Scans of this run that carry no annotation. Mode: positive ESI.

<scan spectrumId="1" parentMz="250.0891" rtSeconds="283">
<mz_array>43.903 44.052 56.947 69.035 72.082 72.959 77.037 80.957 86.103 87.031 93.927 98.983 100.005 101.064 107.973 110.029 110.952 113.027 115.080 121.992 126.024 131.063 132.051 138.071 139.104 156.045 168.003 168.109</mz_array>
<intensity_array>0.500 0.500 0.500 0.500 0.500 0.500 0.500 0.500 0.500 0.500 0.500 0.500 0.500 1.000 0.500 0.500 0.500 0.500 1.000 0.500 0.500 0.500 0.500 0.500 0.500 1.000 1.000 1.000</intensity_array>
</scan>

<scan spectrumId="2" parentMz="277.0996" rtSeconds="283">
<mz_array>60.082 69.069 70.076 72.081 73.083 76.975 78.982 81.997 85.028 86.036 97.074 98.979 102.017 109.044 116.079 125.899 140.020 142.061 150.083 152.045 157.047 170.055 175.073 185.040 199.104 200.111 207.089 277.099</mz_array>
<intensity_array>0.109 0.109 0.217 0.217 0.109 0.109 0.109 0.109 0.434 0.217 0.217 1.000 0.109 0.109 0.109 0.109 0.109 0.109 0.109 0.109 0.217 0.109 0.109 0.109 0.109 0.109 0.109 0.542</intensity_array>
</scan>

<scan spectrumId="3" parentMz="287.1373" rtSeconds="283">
<mz_array>53.045 56.965 67.979 70.067 72.962 83.063 85.030 94.000 97.935 98.979 102.951 103.900 110.073 112.015 115.990 118.940 124.008 126.024 136.938 137.079 139.018 142.021 153.031 156.038 163.974 170.051 188.009 214.104</mz_array>
<intensity_array>0.132 0.263 0.132 0.132 0.263 0.263 0.132 0.132 0.263 0.263 0.132 0.132 1.000 0.132 0.132 0.132 0.812 0.263 0.132 0.132 0.132 0.395 0.263 0.395 0.395 0.395 0.263 0.263</intensity_array>
</scan>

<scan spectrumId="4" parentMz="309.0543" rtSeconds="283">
<mz_array>81.045 122.075 140.060 170.070 188.081</mz_array>
<intensity_array>0.043 0.431 0.040 1.000 0.445</intensity_array>
</scan>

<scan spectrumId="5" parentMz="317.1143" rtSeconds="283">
<mz_array>40.958 56.963 60.915 70.070 71.070 81.050 86.099 95.865 98.978 101.075 104.914 112.009 119.070 122.073 124.012 126.019 129.066 131.112 139.064 140.057 147.083 152.059 156.032 170.071 188.081 200.083 216.064 256.973</mz_array>
<intensity_array>0.030 0.030 0.030 0.030 0.060 0.030 0.030 0.030 0.120 0.030 0.030 0.060 0.030 0.459 0.030 0.030 0.030 0.030 0.030 0.060 0.120 0.060 0.120 1.000 0.318 0.060 0.090 0.120</intensity_array>
</scan>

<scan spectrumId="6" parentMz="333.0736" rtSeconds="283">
<mz_array>80.038 81.870 95.004 98.988 106.062 112.010 113.008 120.081 123.042 124.012 127.997 152.040 156.036 160.021 168.963 170.016 174.048 188.027 192.161 198.112 204.038 207.079 216.023 220.030 226.060 227.107 241.052 273.120</mz_array>
<intensity_array>0.070 0.070 0.070 0.140 0.070 0.140 0.070 0.070 0.070 0.140 0.070 0.070 1.000 0.070 0.070 0.070 0.070 0.070 0.070 0.070 0.210 0.070 0.070 0.070 0.070 0.070 0.070 0.280</intensity_array>
</scan>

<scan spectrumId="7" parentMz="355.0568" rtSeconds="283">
<mz_array>58.066 83.869 87.122 98.979 103.064 119.049 120.911 130.093 137.174 147.131 154.911 156.041 156.910 160.919 163.036 174.049 177.989 189.001 192.986 196.940 206.063 206.988 207.980 213.973 214.967 241.165 314.033 332.038</mz_array>
<intensity_array>0.141 0.141 0.141 0.141 0.141 0.141 0.141 0.141 0.141 0.141 0.141 0.141 0.141 0.141 0.141 0.141 0.141 0.141 0.141 0.141 0.141 0.141 0.141 0.141 0.707 0.283 1.000 0.283</intensity_array>
</scan>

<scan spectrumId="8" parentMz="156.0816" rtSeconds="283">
<mz_array>43.944 54.015 55.948 56.051 56.968 67.039 68.051 70.957 72.083 72.943 79.076 81.048 82.056 83.063 83.993 85.078 93.046 95.063 105.075 110.075 112.052 114.059 115.064 115.937 116.038 118.074 119.081 130.042</mz_array>
<intensity_array>0.060 0.060 0.060 0.240 0.120 0.060 0.120 0.060 0.120 0.060 0.060 0.180 0.180 1.000 0.060 0.120 0.517 0.335 0.060 0.800 0.060 0.051 0.051 0.051 0.060 0.120 0.060 0.060</intensity_array>
</scan>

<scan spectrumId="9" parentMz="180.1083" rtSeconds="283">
<mz_array>41.042 43.015 45.034 56.967 66.016 73.030 78.949 80.055 83.059 85.036 91.004 93.060 102.906 108.084 110.073 115.008 120.086 121.098 124.009 124.114 126.088 134.101 135.054 136.035 137.033 165.087 166.029 180.107</mz_array>
<intensity_array>0.040 0.040 0.120 0.242 0.040 0.222 0.040 0.040 0.040 0.040 0.040 0.330 0.040 0.906 0.120 0.080 0.080 0.080 0.034 0.034 0.040 0.040 0.040 0.040 0.040 0.040 0.040 1.000</intensity_array>
</scan>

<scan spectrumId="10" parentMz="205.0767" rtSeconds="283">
<mz_array>43.019 57.033 60.083 61.086 85.029 86.034 118.069 132.087 143.082 144.087 145.108 146.064 163.971</mz_array>
<intensity_array>0.034 0.065 0.084 0.043 1.000 0.769 0.102 0.034 0.034 0.055 0.043 0.110 0.034</intensity_array>
</scan>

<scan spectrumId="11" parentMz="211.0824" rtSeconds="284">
<mz_array>56.971 60.083 65.094 79.074 80.051 85.029 86.036 95.069 96.063 108.010 114.060 122.100 124.008 128.990 139.008 139.929 140.045 144.087 146.064 148.075 152.132 153.078 156.836 184.045 193.088 193.842 202.924 205.130</mz_array>
<intensity_array>0.667 0.333 0.333 0.333 0.333 1.000 1.000 0.333 0.333 0.667 0.333 0.333 0.333 0.667 0.667 0.286 0.333 0.333 0.667 0.333 0.333 0.333 0.333 0.333 0.333 0.333 0.333 0.333</intensity_array>
</scan>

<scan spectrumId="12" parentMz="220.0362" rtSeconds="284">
<mz_array>40.926 55.053 56.965 59.049 60.962 70.028 72.043 73.088 83.069 84.052 85.050 89.034 90.056 98.025 98.976 99.983 102.974 116.037 124.073 131.060 133.001 136.120 145.086 157.084 158.091 174.096 185.076 206.016</mz_array>
<intensity_array>0.333 0.333 0.667 0.333 0.333 0.333 0.333 0.333 0.333 0.333 1.000 0.667 0.333 0.667 0.667 0.667 0.667 0.333 0.667 0.667 0.667 0.667 0.667 0.667 0.667 0.667 0.667 1.000</intensity_array>
</scan>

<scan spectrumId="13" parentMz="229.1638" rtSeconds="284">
<mz_array>58.065 60.082 68.050 70.067 96.084 114.057 116.071 124.080 142.090 170.086 229.162</mz_array>
<intensity_array>0.151 0.156 0.051 1.000 0.078 0.144 0.034 0.097 0.946 0.046 0.751</intensity_array>
</scan>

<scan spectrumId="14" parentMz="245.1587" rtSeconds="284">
<mz_array>58.066 59.075 60.083 67.984 70.067 71.049 72.084 96.997 100.077 102.017 102.968 112.092 114.057 116.071 124.081 140.077 142.092 170.082 186.083 229.156 245.158</mz_array>
<intensity_array>0.272 0.142 0.233 0.057 1.000 0.057 0.057 0.057 0.258 0.057 0.085 0.057 0.174 0.085 0.057 0.113 0.381 0.057 0.057 0.242 0.513</intensity_array>
</scan>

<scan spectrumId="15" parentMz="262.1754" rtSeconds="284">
<mz_array>83.053 85.030 101.061 103.041 144.111</mz_array>
<intensity_array>0.038 1.000 0.055 0.122 0.038</intensity_array>
</scan>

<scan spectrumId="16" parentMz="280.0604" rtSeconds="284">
<mz_array>56.968 57.069 58.077 58.980 85.029 98.976 101.058 117.905 121.032 122.034 132.996 144.998 147.022 147.988 149.029 150.031 156.039 163.017 172.018 174.029 176.041 179.975 192.047 201.054 202.022 206.022 220.036 234.015</mz_array>
<intensity_array>0.166 0.166 0.083 0.083 0.416 1.000 0.166 0.083 0.083 0.083 0.333 0.166 0.166 0.857 0.972 0.713 0.166 0.166 0.250 0.250 0.333 0.166 0.166 0.250 0.578 0.647 0.808 0.166</intensity_array>
</scan>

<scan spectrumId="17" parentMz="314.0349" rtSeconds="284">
<mz_array>56.970 70.062 84.959 94.033 98.981 110.033 126.027 128.037 128.982 136.072 138.022 139.008 148.022 149.022 150.035 154.949 156.036 165.029 174.051 196.944 213.979 214.963 227.120 234.013 261.055 270.966 273.122 314.030</mz_array>
<intensity_array>0.252 0.126 0.126 0.126 0.126 0.126 0.252 0.126 0.126 0.252 0.126 0.126 0.126 0.126 0.252 0.126 1.000 0.126 0.252 0.252 0.252 0.718 0.252 0.252 0.252 0.252 0.631 0.378</intensity_array>
</scan>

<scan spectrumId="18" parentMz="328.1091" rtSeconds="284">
<mz_array>62.893 72.961 94.068 124.044 128.078 134.065 139.003 140.043 144.006 150.057 150.852 152.071 153.027 154.057 156.034 156.950 162.058 163.105 170.057 174.048 188.067 214.961 225.083 241.135 256.039 269.137 273.127 287.133</mz_array>
<intensity_array>0.077 0.077 0.077 0.077 0.038 0.038 0.038 0.038 0.038 1.000 0.038 0.153 0.077 0.038 0.247 0.038 0.038 0.038 0.450 0.115 0.077 0.318 0.077 0.077 0.077 0.077 0.077 0.341</intensity_array>
</scan>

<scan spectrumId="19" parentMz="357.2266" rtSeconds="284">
<mz_array>44.044 56.964 70.066 111.044 125.964 130.885 132.105 141.110 143.120 144.070 147.066 149.069 150.069 152.047 155.095 156.041 161.097 167.019 169.136 170.046 183.110 195.863 197.136 200.943 225.068 229.162 244.143 272.024</mz_array>
<intensity_array>0.098 0.098 0.855 0.098 0.098 0.098 0.196 0.196 0.098 0.196 0.098 0.098 0.098 0.098 0.196 0.098 0.098 0.098 1.000 0.098 0.098 0.098 0.196 0.098 0.196 0.196 0.196 0.294</intensity_array>
</scan>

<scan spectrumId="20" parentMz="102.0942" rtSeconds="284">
<mz_array>41.003 42.034 43.054 43.919 44.979 46.059 46.994 47.975 50.059 50.930 51.922 53.003 53.998 55.029 57.012 57.889 58.069 59.076 59.913 60.026 60.956 61.961 70.977 72.046 74.009 87.065 91.064 102.096</mz_array>
<intensity_array>0.046 0.215 0.054 0.046 0.046 0.046 0.046 0.046 0.046 0.046 0.046 0.046 0.046 0.046 0.046 0.046 1.000 0.385 0.046 0.046 0.046 0.046 0.054 0.054 0.054 0.054 0.054 0.054</intensity_array>
</scan>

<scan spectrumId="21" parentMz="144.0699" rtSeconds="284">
<mz_array>41.964 43.017 43.956 55.051 55.900 56.053 58.065 58.978 60.082 60.960 64.020 65.026 66.081 68.052 69.032 81.072 84.081 85.034 93.944 95.059 96.070 102.977 103.905 106.088 106.901 107.073 129.082 142.063</mz_array>
<intensity_array>0.030 0.030 0.070 0.035 0.030 0.105 0.030 0.105 0.035 0.070 0.035 0.030 0.030 0.035 0.030 0.035 1.000 0.035 0.035 0.035 0.035 0.035 0.030 0.030 0.030 0.030 0.070 0.035</intensity_array>
</scan>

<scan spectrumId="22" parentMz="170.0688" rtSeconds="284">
<mz_array>43.928 56.053 58.998 65.042 70.061 71.004 77.039 80.051 83.062 84.090 85.010 86.017 87.029 92.052 93.060 95.050 96.068 97.012 99.035 106.065 107.083 124.094 135.068 138.038 139.047 140.060 152.055 170.070</mz_array>
<intensity_array>0.035 0.035 0.070 0.139 0.035 0.035 0.035 0.035 0.070 0.035 0.070 0.035 0.035 0.070 0.070 0.035 0.070 0.105 0.070 0.070 0.070 0.105 0.139 0.174 1.000 0.070 0.274 0.105</intensity_array>
</scan>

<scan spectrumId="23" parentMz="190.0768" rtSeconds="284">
<mz_array>56.966 60.988 66.069 71.050 82.067 83.052 84.043 86.096 93.066 94.068 114.984 125.055 127.036 127.169 128.846 129.055 131.038 136.901 137.882 138.073 138.859 139.044 141.041 152.057 154.055 170.066 172.062 180.869</mz_array>
<intensity_array>0.500 0.500 0.500 0.500 0.500 0.500 0.500 1.000 0.500 0.500 0.500 0.428 0.500 0.428 0.428 0.428 0.428 0.428 0.428 0.428 0.428 0.500 0.500 0.500 0.500 1.000 1.000 0.500</intensity_array>
</scan>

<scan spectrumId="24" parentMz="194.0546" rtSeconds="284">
<mz_array>43.006 44.050 45.034 49.950 55.058 57.986 58.995 60.043 61.013 62.984 68.052 70.030 72.034 72.995 74.006 77.953 84.047 85.014 86.996 88.029 96.044 97.055 100.025 101.010 112.024 120.041 148.043 176.074</mz_array>
<intensity_array>0.109 0.109 0.218 0.109 0.109 0.109 1.000 0.109 0.109 0.109 0.109 0.109 0.109 0.109 0.326 0.109 0.435 0.218 0.109 0.109 0.218 0.109 0.544 0.218 0.326 0.218 0.435 0.218</intensity_array>
</scan>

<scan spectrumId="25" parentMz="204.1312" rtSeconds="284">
<mz_array>60.083 85.032</mz_array>
<intensity_array>0.062 1.000</intensity_array>
</scan>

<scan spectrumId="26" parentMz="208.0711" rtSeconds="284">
<mz_array>60.083 85.032</mz_array>
<intensity_array>0.035 1.000</intensity_array>
</scan>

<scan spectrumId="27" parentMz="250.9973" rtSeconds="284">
<mz_array>62.065 66.048 80.968 99.958 101.064 145.089 148.115 174.092 175.849 177.967 179.003 180.922 181.998 182.182 182.991 187.124 190.056 191.988 192.115 192.990 193.152 193.948 196.970 198.842 200.013 200.994 208.174 223.986</mz_array>
<intensity_array>0.250 0.250 0.250 0.250 0.250 0.250 0.250 0.250 0.214 0.214 0.214 0.214 0.214 0.214 0.214 0.250 0.250 0.214 0.250 0.214 0.214 0.214 0.750 0.214 0.214 0.214 0.250 1.000</intensity_array>
</scan>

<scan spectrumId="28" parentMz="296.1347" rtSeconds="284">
<mz_array>54.909 58.068 69.921 72.061 85.041 87.061 91.049 107.051 129.946 131.837 133.030 136.077 147.051 149.028 154.032 156.043 159.054 160.985 165.056 183.941 196.021 201.026 202.178 203.976 208.020 214.043 216.069 262.074</mz_array>
<intensity_array>0.144 0.144 0.144 0.144 0.289 0.144 0.144 0.144 0.144 0.144 0.144 1.000 0.144 0.289 0.144 0.433 0.144 0.144 0.289 0.144 0.144 0.124 0.124 0.124 0.144 0.144 0.289 0.144</intensity_array>
</scan>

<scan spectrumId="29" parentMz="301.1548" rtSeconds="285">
<mz_array>53.004 102.073 123.060 130.933 132.933 133.152 136.084 141.078 149.026 150.969 156.032 167.075 170.049 174.064 196.941 197.934 198.823 199.991 203.808 204.229 204.790 206.921 216.052 220.066 240.241 240.984 256.075 274.981</mz_array>
<intensity_array>0.500 0.500 1.000 1.000 0.500 0.500 0.500 0.500 0.500 0.500 0.500 0.500 0.500 0.500 0.500 0.428 0.428 0.500 0.428 0.428 0.428 0.428 0.500 0.500 0.500 0.500 0.500 0.500</intensity_array>
</scan>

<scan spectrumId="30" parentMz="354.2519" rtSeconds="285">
<mz_array>58.064 72.967 98.976 100.102 119.072 120.949 126.055 151.908 170.051 171.147 173.044 173.962 198.003 202.018 220.032 233.089 236.907 241.168 246.116 253.999 272.022 285.905 304.334 312.091 324.719 330.695 341.908 354.250</mz_array>
<intensity_array>0.111 0.111 0.111 0.111 0.111 0.111 0.111 0.111 0.111 0.111 0.111 0.111 0.111 0.111 0.221 0.111 0.111 0.332 0.111 0.111 0.221 0.111 0.111 0.111 0.111 0.111 0.111 1.000</intensity_array>
</scan>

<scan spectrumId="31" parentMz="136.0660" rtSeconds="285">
<mz_array>41.015 42.033 43.018 43.909 50.915 53.042 55.024 60.990 63.026 65.042 65.956 66.979 68.053 75.972 77.041 80.051 85.060 91.060 92.025 93.028 94.042 107.053 109.017 115.979 117.058 118.077 119.040 120.035</mz_array>
<intensity_array>0.035 0.035 0.041 0.035 0.035 0.082 0.041 0.035 0.035 0.272 0.035 0.035 0.035 0.041 0.123 0.041 0.041 1.000 0.082 0.041 0.082 0.164 0.041 0.041 0.082 0.041 0.518 0.041</intensity_array>
</scan>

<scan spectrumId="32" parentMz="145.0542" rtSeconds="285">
<mz_array>41.038 41.914 43.018 45.953 50.061 52.974 54.946 55.075 57.034 57.895 58.065 59.018 59.977 60.897 62.930 64.087 66.905 67.025 67.938 70.093 71.023 85.086 88.048 91.057 103.963 107.051 119.038 123.144</mz_array>
<intensity_array>0.101 0.101 0.117 0.101 0.101 0.101 0.101 0.101 0.117 0.101 0.101 0.101 0.101 0.101 1.000 0.101 0.101 0.101 0.101 0.101 0.101 0.352 0.101 0.235 0.117 0.117 0.117 0.117</intensity_array>
</scan>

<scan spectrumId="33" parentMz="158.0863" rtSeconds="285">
<mz_array>41.905 42.064 55.020 56.049 57.071 57.934 70.064 71.955 72.086 72.987 84.087 98.065 98.975 102.092 103.058 105.099 110.125 111.921 112.071 115.064 116.076 117.940 120.034 120.952 122.014 122.993 125.090 125.935</mz_array>
<intensity_array>0.214 0.250 0.750 1.000 0.500 0.500 1.000 0.250 0.214 0.214 0.500 1.000 0.750 0.250 0.214 0.214 0.214 0.214 0.214 0.250 0.250 0.214 0.214 0.214 0.214 0.214 0.250 0.250</intensity_array>
</scan>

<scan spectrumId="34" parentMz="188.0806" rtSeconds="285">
<mz_array>55.062 58.996 61.960 65.042 70.004 71.935 72.044 75.000 81.057 81.998 86.005 87.026 92.039 94.976 97.070 99.030 100.077 102.937 106.070 107.077 114.089 118.068 126.029 135.128 139.051 140.057 152.052 170.068</mz_array>
<intensity_array>0.056 0.112 0.056 0.056 0.056 0.056 0.056 0.056 0.112 0.056 0.056 0.056 0.056 0.056 0.056 0.279 0.056 0.112 0.056 0.167 0.056 0.167 0.056 0.056 1.000 0.323 0.425 0.760</intensity_array>
</scan>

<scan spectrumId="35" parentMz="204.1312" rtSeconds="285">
<mz_array>60.083 85.037</mz_array>
<intensity_array>0.085 1.000</intensity_array>
</scan>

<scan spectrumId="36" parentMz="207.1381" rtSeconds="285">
<mz_array>60.083 85.030</mz_array>
<intensity_array>0.046 1.000</intensity_array>
</scan>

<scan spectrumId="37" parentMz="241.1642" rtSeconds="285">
<mz_array>54.985 58.066 70.068 81.035 84.083 98.099 98.978 114.059 128.110 144.106 168.109 196.105 213.166 241.163</mz_array>
<intensity_array>0.006 0.161 0.022 0.007 0.105 0.025 0.159 0.006 0.053 0.015 0.016 0.075 0.008 1.000</intensity_array>
</scan>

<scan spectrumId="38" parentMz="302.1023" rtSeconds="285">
<mz_array>58.065 70.067 84.083 98.976 128.113 147.988 172.946 183.002 196.099 206.024 220.034 241.159</mz_array>
<intensity_array>0.059 0.044 0.109 0.399 0.044 0.044 0.059 0.074 0.059 0.044 0.059 1.000</intensity_array>
</scan>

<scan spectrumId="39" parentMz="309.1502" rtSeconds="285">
<mz_array>81.047 122.075 140.058 170.068 188.079</mz_array>
<intensity_array>0.038 0.551 0.042 1.000 0.378</intensity_array>
</scan>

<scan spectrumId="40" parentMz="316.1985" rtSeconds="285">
<mz_array>70.067 116.079 122.076 133.100 140.052 152.052 170.068 188.079 214.957 235.082</mz_array>
<intensity_array>0.072 0.048 0.374 0.048 0.072 0.048 1.000 0.356 0.048 0.048</intensity_array>
</scan>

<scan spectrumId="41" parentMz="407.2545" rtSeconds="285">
<mz_array>60.083 85.032 145.052 204.131</mz_array>
<intensity_array>0.034 0.132 0.069 1.000</intensity_array>
</scan>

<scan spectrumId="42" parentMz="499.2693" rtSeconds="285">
<mz_array>85.030 145.052 204.131 239.133 267.117 481.267 499.268</mz_array>
<intensity_array>0.056 0.056 1.000 0.056 0.056 0.056 0.056</intensity_array>
</scan>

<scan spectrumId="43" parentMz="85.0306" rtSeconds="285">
<mz_array>41.043 42.038 43.057 44.018 44.999 45.998 47.064 47.904 49.998 52.002 57.034 60.979 62.067 65.002 66.042 67.949 68.053 76.981 77.908 78.022 80.977 81.095 82.098</mz_array>
<intensity_array>0.428 0.500 0.428 0.500 1.000 0.428 0.500 0.428 0.500 0.428 0.500 0.428 0.428 0.428 0.428 0.428 0.428 0.428 0.428 0.428 0.428 0.428 0.428</intensity_array>
</scan>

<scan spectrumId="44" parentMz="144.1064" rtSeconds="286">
<mz_array>41.049 42.035 42.984 43.950 48.974 49.950 53.926 55.054 56.051 56.904 57.035 58.064 58.979 60.001 60.891 65.947 75.945 81.073 82.997 84.084 85.030 98.100 102.971 104.908 106.983 108.077 112.007 144.106</mz_array>
<intensity_array>0.057 0.067 0.057 0.067 0.057 0.057 0.057 0.134 0.134 0.057 0.057 0.134 0.134 0.057 0.057 0.057 0.201 0.067 0.067 1.000 0.067 0.067 0.268 0.057 0.057 0.057 0.067 0.067</intensity_array>
</scan>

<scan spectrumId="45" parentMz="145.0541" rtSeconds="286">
<mz_array>40.063 41.051 43.019 43.971 48.026 49.033 51.904 52.045 54.044 54.944 57.035 58.981 60.918 62.086 62.927 68.909 70.069 74.930 75.944 79.080 82.035 82.938 84.086 84.916 85.028 91.035 98.093 103.963</mz_array>
<intensity_array>0.250 0.214 0.214 0.214 0.214 0.214 0.214 0.214 0.214 0.214 0.250 0.214 0.214 0.214 1.000 0.214 0.214 0.214 0.214 0.214 0.214 0.214 0.250 0.214 0.750 0.214 0.250 0.500</intensity_array>
</scan>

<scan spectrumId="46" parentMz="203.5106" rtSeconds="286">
<mz_array>60.083 85.030</mz_array>
<intensity_array>0.047 1.000</intensity_array>
</scan>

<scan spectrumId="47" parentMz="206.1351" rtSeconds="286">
<mz_array>60.081 85.030 86.035 87.034</mz_array>
<intensity_array>0.073 1.000 0.259 0.406</intensity_array>
</scan>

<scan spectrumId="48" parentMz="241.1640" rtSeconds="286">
<mz_array>58.066 70.068 84.082 85.030 87.031 98.098 98.978 100.116 116.073 128.110 144.106 168.105 196.103 241.163</mz_array>
<intensity_array>0.179 0.030 0.102 0.007 0.006 0.018 0.125 0.006 0.008 0.057 0.015 0.011 0.081 1.000</intensity_array>
</scan>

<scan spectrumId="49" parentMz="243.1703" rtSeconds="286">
<mz_array>58.066 84.082 98.978 128.115 168.109 196.099 241.165 243.171</mz_array>
<intensity_array>0.081 0.101 0.195 0.074 0.044 0.074 1.000 0.293</intensity_array>
</scan>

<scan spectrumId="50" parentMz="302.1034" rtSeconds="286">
<mz_array>54.985 81.996 96.871 98.064 98.976 100.114 112.012 140.986 147.988 154.941 172.011 172.952 173.990 176.002 181.066 183.002 192.035 198.979 201.012 206.027 220.035 228.064 234.017 238.052 243.028 243.180 243.996 254.907</mz_array>
<intensity_array>0.062 0.031 0.031 0.031 1.000 0.062 0.031 0.031 0.155 0.062 0.031 0.062 0.062 0.031 0.031 0.155 0.031 0.031 0.031 0.062 0.210 0.031 0.031 0.062 0.031 0.031 0.031 0.031</intensity_array>
</scan>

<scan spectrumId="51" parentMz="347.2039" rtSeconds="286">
<mz_array>44.962 51.065 72.893 74.064 80.885 86.099 87.062 98.976 115.043 120.072 130.057 143.117 147.048 153.029 156.043 168.023 170.048 172.948 174.166 182.993 183.116 185.032 215.142 216.058 228.146 230.072 244.945 287.138</mz_array>
<intensity_array>0.066 0.066 0.066 0.131 0.066 1.000 0.066 0.197 0.066 0.066 0.066 0.066 0.066 0.066 0.066 0.066 0.131 0.066 0.066 0.066 0.066 0.066 0.131 0.066 0.066 0.131 0.066 0.131</intensity_array>
</scan>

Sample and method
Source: Homo sapiens
MS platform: ABI Sciex 6600 TripleTOF
Preparation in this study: Cells extracted with acetonitrile:methanol:water 2:2:1 with labeled internal standards, homogenized, sonicated, dried, reconstituted in 50% acetonitrile; HILIC (BEH Amide) UPLC with TripleTOF 6600 IDA, positive mode.
Run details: material: breast cancer cells; strain: MCF-7; genotype: wild type; chromatography: Reversed phase; ACQUITY UPLC BEH Amide (100 x 2.1mm,1.7um)
Title: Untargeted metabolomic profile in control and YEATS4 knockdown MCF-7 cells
